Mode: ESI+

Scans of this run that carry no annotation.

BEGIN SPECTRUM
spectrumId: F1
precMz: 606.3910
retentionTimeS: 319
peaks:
102.067 22
151.115 22
172.094 23
183.131 23
189.120 46
209.080 30
209.157 21
221.082 23
264.184 23
293.203 34
335.224 56
339.267 39
397.221 22
413.254 23
415.233 31
416.230 32
425.341 100
426.332 100
427.360 30
431.255 34
444.334 53
452.305 30
462.301 22
533.323 22
587.307 28
603.272 24
603.381 99
604.400 60
END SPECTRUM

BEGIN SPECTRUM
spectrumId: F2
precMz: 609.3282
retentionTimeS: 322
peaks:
123.084 6
144.074 5
171.098 9
188.105 5
197.124 6
207.137 8
227.144 7
234.155 5
245.162 6
251.123 6
265.173 8
267.126 5
293.205 11
369.228 6
421.223 18
422.221 7
426.318 6
427.354 14
437.215 5
447.196 6
577.682 6
595.337 8
606.393 10
606.434 12
607.292 14
607.353 26
607.398 10
609.324 100
END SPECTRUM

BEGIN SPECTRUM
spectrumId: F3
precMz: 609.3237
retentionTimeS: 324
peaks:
123.080 4
135.098 3
177.129 3
190.088 3
195.100 3
197.153 3
197.188 5
199.128 3
211.097 4
245.153 7
248.136 4
291.167 4
301.171 3
339.247 4
362.202 3
389.156 3
399.252 3
421.221 14
421.261 3
437.219 5
438.207 3
438.245 4
527.813 3
606.332 5
606.402 8
607.346 21
607.391 11
609.327 100
END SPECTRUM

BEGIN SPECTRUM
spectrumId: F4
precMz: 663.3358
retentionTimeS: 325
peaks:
102.105 5
109.103 5
163.110 9
193.119 7
209.132 6
213.123 5
227.131 10
232.124 5
245.147 10
249.104 12
265.157 5
267.143 5
391.208 5
392.236 5
405.205 5
407.240 5
437.208 7
437.288 5
441.327 5
449.252 5
467.329 5
469.815 5
475.225 11
504.274 5
660.392 8
661.372 9
661.421 14
663.338 100
END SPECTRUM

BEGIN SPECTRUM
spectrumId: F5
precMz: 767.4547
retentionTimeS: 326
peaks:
139.109 6
151.105 6
191.104 5
227.138 7
228.138 4
300.138 5
332.722 4
351.171 4
353.227 8
363.147 4
405.277 5
408.279 4
423.213 4
439.242 6
449.269 4
451.247 5
453.276 5
511.336 7
577.333 8
579.356 7
580.345 5
593.367 7
749.417 5
763.448 6
764.415 7
765.413 28
765.501 11
767.454 100
END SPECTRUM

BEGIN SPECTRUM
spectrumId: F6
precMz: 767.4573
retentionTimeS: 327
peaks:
133.078 3
184.073 4
195.103 3
195.125 5
199.098 3
217.119 3
219.180 3
227.124 4
249.113 4
298.156 3
325.290 3
332.216 3
353.202 3
377.093 3
383.246 3
415.296 4
437.206 3
496.074 3
579.359 9
629.447 3
637.327 4
659.378 3
763.419 5
764.453 5
764.523 3
765.405 23
765.503 16
767.452 100
END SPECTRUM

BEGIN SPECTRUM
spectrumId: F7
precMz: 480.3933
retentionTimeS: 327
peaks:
107.087 8
113.069 6
124.077 6
133.084 5
157.080 6
177.047 5
184.075 7
187.115 7
200.101 11
281.294 9
285.224 5
291.198 7
350.322 28
351.325 11
359.163 5
387.148 6
405.161 14
412.149 5
423.204 5
424.178 8
463.262 5
463.293 5
477.253 7
477.283 6
478.285 7
478.330 12
478.405 6
480.394 100
END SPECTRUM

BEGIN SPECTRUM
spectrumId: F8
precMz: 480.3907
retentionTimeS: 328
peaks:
89.061 4
111.132 5
113.020 4
137.100 4
139.080 5
183.097 6
185.132 4
200.105 23
202.073 4
229.195 5
247.071 4
267.185 4
281.298 5
291.193 4
324.337 4
350.315 30
351.130 4
351.318 14
387.155 5
389.160 5
399.298 4
406.158 5
424.235 4
427.331 4
457.656 4
477.314 6
478.413 5
480.392 100
END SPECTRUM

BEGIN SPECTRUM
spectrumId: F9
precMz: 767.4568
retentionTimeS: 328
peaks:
125.096 5
141.090 7
171.106 5
247.186 6
293.208 5
308.318 4
311.126 5
317.287 8
328.119 4
333.202 4
353.234 6
409.216 5
415.239 8
419.257 4
437.216 7
443.255 4
453.244 6
479.256 4
497.352 5
579.348 4
747.463 5
749.423 7
763.419 7
764.439 10
765.306 5
765.439 34
765.535 8
767.454 100
END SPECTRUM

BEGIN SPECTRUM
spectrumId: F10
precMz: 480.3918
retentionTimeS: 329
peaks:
94.080 4
99.041 4
114.054 4
131.103 4
133.083 7
190.131 4
200.102 15
221.149 4
281.292 15
282.279 4
291.200 5
321.186 4
350.317 52
351.319 14
362.164 4
394.284 4
405.160 11
415.237 4
417.277 4
423.172 4
449.285 4
463.313 5
469.761 4
477.264 5
477.315 7
478.285 13
478.414 13
480.394 100
END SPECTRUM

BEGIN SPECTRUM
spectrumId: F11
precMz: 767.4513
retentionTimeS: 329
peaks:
125.102 6
127.113 7
135.081 7
151.077 8
187.146 7
224.071 6
227.132 17
228.135 11
231.107 6
273.147 6
292.232 6
299.084 6
309.177 6
353.232 10
362.246 7
393.222 7
397.223 9
406.288 9
407.292 9
415.237 7
457.205 6
701.341 6
763.414 20
763.484 9
764.477 17
765.441 44
765.491 29
767.451 100
END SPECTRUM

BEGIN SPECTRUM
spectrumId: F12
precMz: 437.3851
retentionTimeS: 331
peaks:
127.073 3
133.082 6
155.082 4
157.097 33
175.149 3
179.181 3
193.082 4
198.125 6
198.150 4
200.140 6
206.995 4
207.099 3
225.155 4
239.143 3
263.076 5
289.117 3
301.165 4
306.110 4
351.339 5
355.249 4
392.282 4
403.295 4
407.158 5
419.281 4
435.245 10
435.319 27
435.367 19
437.386 100
END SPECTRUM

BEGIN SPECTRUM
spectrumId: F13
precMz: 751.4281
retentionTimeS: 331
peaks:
167.106 8
184.072 11
198.059 11
227.107 9
273.245 9
297.184 12
305.171 8
365.134 12
387.203 19
399.191 10
408.212 9
423.212 17
429.249 8
455.990 10
511.229 8
521.766 9
577.329 10
603.825 9
611.934 8
703.377 11
713.402 11
744.253 10
747.474 14
748.429 14
748.842 10
749.406 33
749.446 36
751.427 100
END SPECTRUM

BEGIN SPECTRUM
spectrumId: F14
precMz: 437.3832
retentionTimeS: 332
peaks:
111.055 2
114.051 3
137.064 2
138.068 2
139.081 2
155.088 4
157.098 21
158.098 2
164.105 2
185.156 2
196.083 2
211.070 2
259.084 2
281.295 3
282.276 3
283.208 2
305.160 3
314.677 2
337.011 2
383.267 2
421.732 3
423.330 2
433.334 2
435.232 5
435.275 8
435.321 30
435.368 24
437.386 100
END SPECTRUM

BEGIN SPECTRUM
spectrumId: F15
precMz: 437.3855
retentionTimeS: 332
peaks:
83.089 2
89.068 3
121.093 2
145.046 2
151.079 2
155.081 4
157.096 14
158.100 3
166.049 2
190.158 2
200.139 3
213.193 2
250.125 2
253.243 2
261.069 2
287.064 2
293.221 3
307.190 2
307.305 2
347.266 2
363.312 2
401.291 3
411.246 2
435.214 3
435.258 10
435.318 30
435.374 13
437.386 100
END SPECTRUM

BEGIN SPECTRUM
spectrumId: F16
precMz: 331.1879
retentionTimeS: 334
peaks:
77.006 7
84.082 7
89.061 7
95.086 6
103.044 11
111.122 6
112.123 5
140.079 5
164.934 5
172.083 10
179.058 8
180.135 9
185.155 5
194.107 6
203.148 8
209.118 9
217.162 8
251.232 6
255.238 8
267.232 7
269.211 9
277.250 6
282.145 7
282.174 7
294.215 10
320.162 8
329.181 8
331.191 100
END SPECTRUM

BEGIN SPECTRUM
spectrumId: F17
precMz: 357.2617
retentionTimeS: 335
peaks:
81.069 8
95.085 8
97.068 9
97.102 8
111.080 9
114.092 8
122.063 8
135.115 10
158.995 11
179.140 8
187.028 8
189.040 8
237.223 10
245.230 13
246.091 8
247.089 19
257.116 10
273.139 9
295.010 8
296.256 11
313.283 8
333.286 8
335.164 8
338.217 8
340.277 15
341.283 14
355.277 8
357.264 100
END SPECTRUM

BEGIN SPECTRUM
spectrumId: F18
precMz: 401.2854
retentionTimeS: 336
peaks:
117.071 4
123.115 3
127.033 3
127.083 3
129.071 3
163.049 3
180.179 3
195.136 3
205.099 4
225.046 3
227.160 3
239.086 3
263.261 4
291.268 4
293.110 4
308.299 4
309.275 3
339.147 3
342.117 3
343.193 3
367.276 3
368.066 3
381.267 3
381.316 3
382.265 4
399.307 11
399.358 9
401.287 100
END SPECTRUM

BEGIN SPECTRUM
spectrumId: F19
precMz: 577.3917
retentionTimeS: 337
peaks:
89.061 3
153.091 2
166.086 2
188.106 2
209.124 2
219.100 2
227.139 2
229.157 2
233.796 2
245.137 3
275.121 3
277.142 2
278.144 2
311.180 2
369.226 2
371.241 3
393.202 2
407.242 3
413.343 2
458.279 2
505.296 2
506.276 2
574.330 5
574.429 2
575.310 6
575.344 7
575.436 2
577.391 100
END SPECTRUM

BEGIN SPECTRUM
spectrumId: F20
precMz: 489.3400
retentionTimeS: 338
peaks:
83.082 3
85.100 4
141.125 5
163.050 3
166.089 3
177.164 4
188.102 4
205.093 3
210.117 4
222.977 4
276.999 3
282.279 5
301.221 3
333.234 3
343.328 4
383.154 3
384.157 3
401.164 10
402.173 5
419.179 17
437.187 11
438.193 8
442.193 11
460.197 3
486.321 4
487.292 8
487.346 5
489.341 100
END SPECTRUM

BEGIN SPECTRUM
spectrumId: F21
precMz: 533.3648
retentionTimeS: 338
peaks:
89.057 2
124.091 2
144.073 4
164.121 2
168.094 2
175.099 2
189.113 1
217.140 3
237.120 2
239.149 1
277.157 3
279.117 1
311.257 2
313.207 2
331.194 2
368.331 2
370.194 2
384.199 2
411.366 2
415.290 2
419.221 2
438.170 2
442.197 1
461.765 2
475.309 2
530.429 2
531.369 11
533.367 100
END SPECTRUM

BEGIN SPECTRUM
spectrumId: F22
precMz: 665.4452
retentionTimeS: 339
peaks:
97.030 2
121.062 2
133.079 3
144.076 4
167.104 3
191.110 3
220.139 3
225.132 2
227.127 4
281.144 2
290.163 2
298.171 2
333.210 2
374.250 2
473.249 3
496.782 2
504.307 2
505.363 2
521.288 2
541.135 2
544.328 2
651.422 3
662.364 2
662.425 3
662.487 2
663.326 6
663.421 6
665.447 100
END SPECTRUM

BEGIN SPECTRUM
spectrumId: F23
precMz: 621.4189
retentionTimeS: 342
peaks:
89.059 1
188.102 1
212.916 1
227.927 1
229.921 1
243.938 1
245.939 1
246.921 1
247.932 1
248.916 1
269.934 1
274.931 1
287.947 1
289.944 1
290.924 1
331.951 1
333.949 1
351.963 1
393.971 2
413.975 1
415.971 1
455.989 1
475.991 1
477.989 2
540.007 4
558.016 2
618.478 1
621.418 100
END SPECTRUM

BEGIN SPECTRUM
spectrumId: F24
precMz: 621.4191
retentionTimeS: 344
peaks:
206.968 1
243.941 1
245.937 2
246.921 2
247.928 1
248.919 1
267.944 1
269.937 1
274.932 1
287.947 2
289.941 1
290.928 1
291.941 1
292.925 1
311.942 1
331.952 2
351.959 1
391.975 1
393.973 2
413.977 2
455.987 2
475.995 1
477.989 2
540.006 4
541.008 1
558.014 2
618.470 1
621.419 100
END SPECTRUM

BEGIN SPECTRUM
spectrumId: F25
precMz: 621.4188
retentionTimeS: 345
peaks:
212.916 1
227.924 1
243.942 1
245.938 2
246.924 1
247.935 2
248.920 1
267.941 2
269.939 1
274.931 1
287.948 2
289.943 2
290.924 1
329.956 1
331.950 2
351.960 1
353.957 1
393.971 2
413.975 1
415.972 1
455.988 2
475.992 2
477.986 2
540.006 6
541.008 1
558.014 3
618.472 1
621.418 100
END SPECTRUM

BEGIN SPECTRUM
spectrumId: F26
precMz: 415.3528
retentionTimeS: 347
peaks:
89.059 9
114.059 11
121.062 8
143.073 14
171.102 8
179.135 8
187.095 7
215.091 7
223.151 9
251.191 8
282.278 100
283.284 10
299.104 10
308.273 7
321.134 8
359.223 8
372.768 9
379.286 11
380.338 8
394.335 10
395.324 38
397.294 9
397.332 8
413.191 12
413.284 17
413.329 21
413.368 14
415.350 77
END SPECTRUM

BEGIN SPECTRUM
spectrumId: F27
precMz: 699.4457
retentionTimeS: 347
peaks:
89.067 9
133.087 20
143.071 7
144.078 7
149.091 9
151.077 12
161.140 8
167.077 9
171.104 8
191.104 10
203.110 7
257.149 11
282.164 8
284.180 9
325.322 17
326.338 10
371.167 14
391.297 7
511.330 17
547.290 8
583.358 9
683.441 9
695.938 9
696.435 22
696.914 7
697.378 25
697.426 42
699.451 100
END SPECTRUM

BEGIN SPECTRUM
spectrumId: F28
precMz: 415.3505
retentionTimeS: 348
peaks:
114.058 4
123.115 5
237.213 5
249.145 5
271.222 7
279.198 4
282.280 100
283.279 21
300.249 5
379.276 5
392.238 4
395.333 12
396.308 6
397.337 5
412.367 5
413.290 11
413.353 4
415.354 50
END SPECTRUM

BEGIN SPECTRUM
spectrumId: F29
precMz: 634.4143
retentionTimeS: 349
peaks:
142.084 17
154.084 19
227.132 5
255.236 7
265.161 5
295.244 6
316.294 11
318.237 7
424.353 7
429.327 5
436.343 6
437.348 8
449.308 5
454.354 100
455.354 27
456.354 10
471.361 5
472.360 29
474.338 6
579.389 6
613.354 5
615.392 5
616.409 14
617.405 6
631.287 5
631.387 14
631.894 5
632.395 11
END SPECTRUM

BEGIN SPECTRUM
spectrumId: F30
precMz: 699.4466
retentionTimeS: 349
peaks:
85.100 10
139.076 13
170.075 9
189.111 9
199.173 11
245.136 9
282.287 10
283.282 9
317.163 11
327.254 9
335.196 10
371.166 11
385.173 12
387.228 16
413.219 10
419.231 9
486.354 12
497.355 12
500.262 10
525.338 11
542.394 9
678.445 10
681.441 10
695.406 9
696.435 10
697.336 9
697.423 45
699.438 100
END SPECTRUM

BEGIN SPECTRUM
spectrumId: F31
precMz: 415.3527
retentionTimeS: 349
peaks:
97.101 5
114.055 14
116.074 5
130.097 5
139.065 6
144.076 5
147.116 5
153.126 5
177.159 5
178.101 6
261.269 5
281.237 6
282.280 100
283.280 19
287.272 5
305.281 7
323.293 5
325.285 5
332.061 5
386.802 6
395.327 8
397.339 5
407.235 6
413.232 10
413.303 8
413.335 6
413.380 5
415.354 78
END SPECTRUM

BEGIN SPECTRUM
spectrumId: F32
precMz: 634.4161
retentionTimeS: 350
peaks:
124.075 4
136.075 4
142.084 23
154.085 36
163.113 4
172.094 9
227.129 4
319.219 5
371.219 4
424.338 8
436.341 12
437.340 6
439.271 5
454.355 100
455.356 35
472.364 34
473.364 11
616.407 21
617.403 8
631.308 4
631.404 11
632.406 7
END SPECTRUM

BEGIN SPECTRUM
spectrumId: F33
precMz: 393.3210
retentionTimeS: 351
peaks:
81.065 4
133.101 5
155.047 5
158.993 5
159.085 4
161.132 4
163.116 6
165.080 4
167.137 4
169.103 4
174.135 4
189.110 4
205.124 4
225.092 5
225.259 4
227.200 4
246.070 4
263.079 5
295.088 4
307.238 4
307.314 5
309.251 4
349.293 9
375.312 5
383.189 4
386.183 8
391.208 6
393.324 100
END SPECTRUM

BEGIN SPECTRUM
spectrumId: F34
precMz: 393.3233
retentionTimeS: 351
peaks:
83.086 4
92.056 3
123.121 3
141.083 3
145.043 3
149.003 4
158.063 4
165.098 3
171.099 3
179.107 4
190.091 3
196.108 4
209.104 3
239.144 6
243.168 5
251.086 3
253.203 4
255.091 8
263.095 5
267.161 3
272.238 3
282.281 4
331.099 3
349.295 19
388.720 4
389.129 3
391.282 4
393.324 100
END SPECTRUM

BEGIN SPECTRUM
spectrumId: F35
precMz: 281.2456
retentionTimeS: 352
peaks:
81.071 39
83.086 40
93.067 35
95.085 78
97.094 65
107.085 35
109.070 39
109.102 79
111.082 39
119.087 47
123.116 40
123.136 44
126.134 33
127.151 36
133.101 100
150.134 37
151.114 39
162.133 37
167.148 47
181.157 81
185.098 37
225.177 35
243.132 35
245.224 46
251.163 57
256.056 35
263.239 76
279.288 64
END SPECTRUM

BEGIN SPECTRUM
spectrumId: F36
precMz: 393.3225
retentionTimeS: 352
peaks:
79.056 3
95.083 3
109.030 3
111.040 3
131.084 5
133.084 6
138.042 2
141.162 2
147.116 3
153.131 3
158.123 3
166.088 2
187.107 2
189.122 2
195.127 3
209.105 5
211.115 3
229.128 3
253.182 2
255.225 2
289.158 2
317.098 3
349.296 7
350.289 2
373.175 2
382.236 4
390.014 2
393.322 100
END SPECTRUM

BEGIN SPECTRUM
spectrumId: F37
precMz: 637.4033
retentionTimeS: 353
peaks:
89.061 8
127.109 6
133.099 8
142.084 20
154.086 30
155.089 7
293.223 7
308.185 7
327.149 6
411.257 6
454.356 46
455.349 11
473.368 9
474.339 15
475.351 6
505.786 7
534.211 7
590.534 9
599.401 9
616.418 8
619.382 7
621.393 6
626.906 11
634.379 20
634.910 20
635.363 32
635.433 89
637.395 100
END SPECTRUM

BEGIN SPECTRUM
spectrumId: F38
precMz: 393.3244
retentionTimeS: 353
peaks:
85.102 2
111.078 2
143.104 1
151.097 2
159.079 2
163.113 2
173.031 2
179.093 2
191.087 1
211.145 3
218.107 2
221.008 2
235.124 2
237.080 2
243.123 2
247.230 2
263.088 2
266.138 2
277.102 2
298.137 2
323.709 2
345.235 2
349.295 3
350.294 2
374.194 2
391.279 2
391.309 2
393.322 100
END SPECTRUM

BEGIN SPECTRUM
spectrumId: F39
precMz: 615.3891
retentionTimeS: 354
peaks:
89.059 13
97.094 2
122.101 2
125.096 4
133.085 12
151.098 2
153.100 3
155.103 8
177.107 3
188.100 3
190.125 3
221.138 5
239.146 3
243.941 3
249.107 4
289.942 3
294.220 3
393.970 3
459.325 3
483.301 3
506.321 3
595.426 3
604.397 4
612.387 6
612.904 9
613.338 5
613.407 15
615.383 100
END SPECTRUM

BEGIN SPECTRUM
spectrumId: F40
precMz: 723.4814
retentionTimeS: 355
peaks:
81.068 2
85.063 2
85.102 2
133.087 6
141.160 2
151.114 2
177.109 2
184.069 2
221.138 3
227.127 4
247.166 2
289.176 3
307.281 2
325.320 16
326.321 4
366.168 3
385.178 10
386.186 3
436.787 2
703.444 2
714.949 2
719.521 2
720.477 3
720.559 4
720.981 2
721.396 8
721.455 5
723.486 100
END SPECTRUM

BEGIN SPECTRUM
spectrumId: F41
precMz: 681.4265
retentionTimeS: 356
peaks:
89.059 6
133.086 11
141.162 9
177.113 5
221.138 5
678.945 29
679.457 100
681.421 77
END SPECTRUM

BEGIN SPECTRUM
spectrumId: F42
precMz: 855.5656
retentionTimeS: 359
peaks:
89.059 1
851.614 4
852.620 3
853.622 1
855.565 100
END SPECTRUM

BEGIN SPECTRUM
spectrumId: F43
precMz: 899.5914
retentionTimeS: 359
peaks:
133.084 1
895.629 3
896.640 2
897.638 1
899.591 100
END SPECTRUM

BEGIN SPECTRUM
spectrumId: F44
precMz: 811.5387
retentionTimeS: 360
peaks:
89.059 1
133.087 1
807.584 3
808.587 2
809.597 1
811.539 100
END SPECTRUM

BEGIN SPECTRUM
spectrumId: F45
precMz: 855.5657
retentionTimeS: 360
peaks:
133.085 1
851.612 3
852.612 2
853.551 1
855.566 100
END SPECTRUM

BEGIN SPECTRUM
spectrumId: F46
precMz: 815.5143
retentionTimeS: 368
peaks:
89.063 1
165.077 1
199.096 1
215.087 1
227.123 1
287.145 1
292.234 1
339.225 1
345.214 1
379.210 1
379.264 1
391.191 1
418.221 1
419.224 1
463.256 1
521.370 1
551.294 1
729.359 1
729.404 2
743.420 1
794.533 1
811.553 6
812.521 2
812.565 4
812.640 1
813.454 1
813.523 2
815.512 100
END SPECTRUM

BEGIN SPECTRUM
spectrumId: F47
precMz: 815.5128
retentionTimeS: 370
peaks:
89.060 1
199.096 1
243.122 1
271.152 1
287.146 1
463.252 1
567.300 1
729.407 3
811.553 2
812.563 2
815.513 100
END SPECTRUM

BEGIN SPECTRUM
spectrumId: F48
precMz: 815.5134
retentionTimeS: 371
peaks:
89.058 1
133.085 1
199.094 1
243.121 1
331.174 1
347.166 1
463.247 1
523.267 1
551.302 1
567.300 1
729.402 2
730.412 1
811.557 3
812.563 2
815.512 100
END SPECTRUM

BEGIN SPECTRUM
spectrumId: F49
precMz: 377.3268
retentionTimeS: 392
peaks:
85.101 12
89.060 47
99.116 6
107.070 6
113.132 9
127.149 5
133.086 40
151.094 6
177.111 14
195.122 100
196.125 9
377.328 58
END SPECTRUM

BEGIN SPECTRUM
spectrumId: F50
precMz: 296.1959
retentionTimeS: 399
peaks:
93.070 4
111.045 6
134.078 5
139.043 6
139.068 6
161.065 15
163.024 5
166.166 5
168.070 5
183.079 19
189.044 19
191.087 5
191.196 9
205.037 5
205.093 11
207.049 8
210.038 7
225.063 4
230.072 6
233.064 6
235.061 4
249.067 4
251.079 36
253.249 5
260.087 5
277.098 9
293.134 5
296.193 100
END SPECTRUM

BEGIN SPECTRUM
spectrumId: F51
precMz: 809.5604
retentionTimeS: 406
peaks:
355.276 1
369.313 1
370.322 1
391.279 1
805.599 2
805.643 1
806.616 1
807.479 1
807.574 1
807.605 1
809.560 100
END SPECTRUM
